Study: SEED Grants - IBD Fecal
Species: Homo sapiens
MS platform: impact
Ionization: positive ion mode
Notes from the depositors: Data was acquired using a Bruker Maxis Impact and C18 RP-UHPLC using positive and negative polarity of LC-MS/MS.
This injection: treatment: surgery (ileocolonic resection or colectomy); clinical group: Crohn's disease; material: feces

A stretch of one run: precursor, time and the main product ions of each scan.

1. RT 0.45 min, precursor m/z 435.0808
152.9846  24%
169.0931  3%
170.9952  73%
171.9997  6%
189.0056  100%
190.0090  5%
201.0686  3%
207.0162  87%
208.0233  2%
212.0249  3%
225.0235  6%
285.0272  3%
303.0378  54%
304.0429  4%
321.0493  20%
322.0512  3%

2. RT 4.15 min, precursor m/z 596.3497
285.1606  2%
343.1655  48%
344.1719  100%
345.1775  58%
346.1813  9%
468.2489  17%
469.2548  15%
470.2647  55%
471.2685  14%
472.2708  3%
593.3323  23%
594.3361  14%
596.3519  12%

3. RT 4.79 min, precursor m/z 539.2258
95.0491  2%
435.2135  3%
451.1801  4%
457.2177  1%
461.1873  2%
462.2008  1%
469.1873  2%
477.1696  1%
479.2053  17%
480.2086  6%
495.1691  2%
496.1709  1%
513.1945  2%
518.7189  1%
521.2153  5%
522.2255  1%
539.2255  100%

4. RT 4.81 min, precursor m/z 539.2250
379.1832  1%
433.1735  1%
435.2182  2%
451.1799  2%
461.1939  1%
469.1902  3%
479.2048  18%
480.2114  5%
481.2111  1%
487.1965  1%
495.1669  3%
497.2119  1%
513.1850  2%
521.2133  3%
522.2183  1%
529.2178  1%
539.2261  100%

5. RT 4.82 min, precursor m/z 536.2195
479.2039  100%
480.2115  25%
495.1660  19%
521.2192  32%

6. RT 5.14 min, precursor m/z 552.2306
161.1310  5%
319.1567  6%
349.0620  5%
357.2862  7%
358.2869  4%
395.2269  54%
396.2236  13%
413.2362  100%
414.2378  28%
415.2427  6%
431.2466  25%
432.2521  9%
449.2539  6%
450.2558  6%
493.1936  81%
494.2032  14%
495.1921  7%
511.2054  75%
512.2068  26%
513.2020  5%
529.2156  97%
530.2162  21%
531.2230  9%
547.2250  20%
548.2280  6%

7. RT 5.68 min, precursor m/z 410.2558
147.1125  50%
213.1580  38%
309.2594  100%
326.2577  50%
337.2542  42%
355.2601  86%
356.2657  43%
392.7486  36%
400.2426  68%

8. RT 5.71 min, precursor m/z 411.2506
409.2074  1%
411.2502  100%

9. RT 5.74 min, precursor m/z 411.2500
147.1198  3%
309.2549  3%
395.2966  3%
411.2509  100%

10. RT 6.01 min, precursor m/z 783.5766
195.1369  2%
215.1792  3%
221.1523  2%
243.2092  2%
247.1681  2%
337.2524  12%
338.2562  4%
339.2671  7%
355.2628  36%
356.2661  8%
357.2787  100%
358.2819  27%
359.2852  3%
373.2734  18%
374.2765  6%
375.2881  3%

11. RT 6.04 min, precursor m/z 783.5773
195.1387  3%
215.1786  3%
275.2007  3%
337.2518  6%
339.2665  8%
355.2633  20%
356.2677  6%
357.2786  100%
358.2813  24%
359.2837  3%
373.2748  10%
374.2759  2%
375.2870  2%

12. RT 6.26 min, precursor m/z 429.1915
271.0620  4%
285.0340  3%
299.0564  17%
300.0576  5%
337.1041  10%
355.1176  100%
356.1197  17%
357.1244  4%

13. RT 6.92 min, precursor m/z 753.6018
95.0851  4%
109.1004  3%
121.1016  4%
135.1147  9%
149.1315  13%
163.1472  10%
177.1638  7%
181.1218  6%
189.1635  3%
191.1797  3%
195.1374  11%
205.1585  3%
205.1928  3%
209.1528  6%
217.1949  4%
223.1702  4%
235.1688  5%
237.1851  3%
245.2232  5%
249.1832  9%
263.2007  7%
277.2143  6%
323.2718  10%
341.2822  15%
342.2862  4%
359.2942  100%
360.2960  30%
361.2999  4%

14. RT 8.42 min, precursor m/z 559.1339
184.8876  6%
559.1329  100%

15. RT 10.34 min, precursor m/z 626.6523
190.9007  10%
289.9425  2%
331.9523  3%
353.9507  4%
393.9680  3%
394.9617  3%
414.9855  3%
416.9772  2%
456.9896  3%
457.9958  3%
476.9966  3%
477.9879  3%
478.9865  7%
541.0053  11%
542.0073  9%
559.0143  5%
622.0284  7%
623.0321  100%
624.0331  68%
625.0326  8%
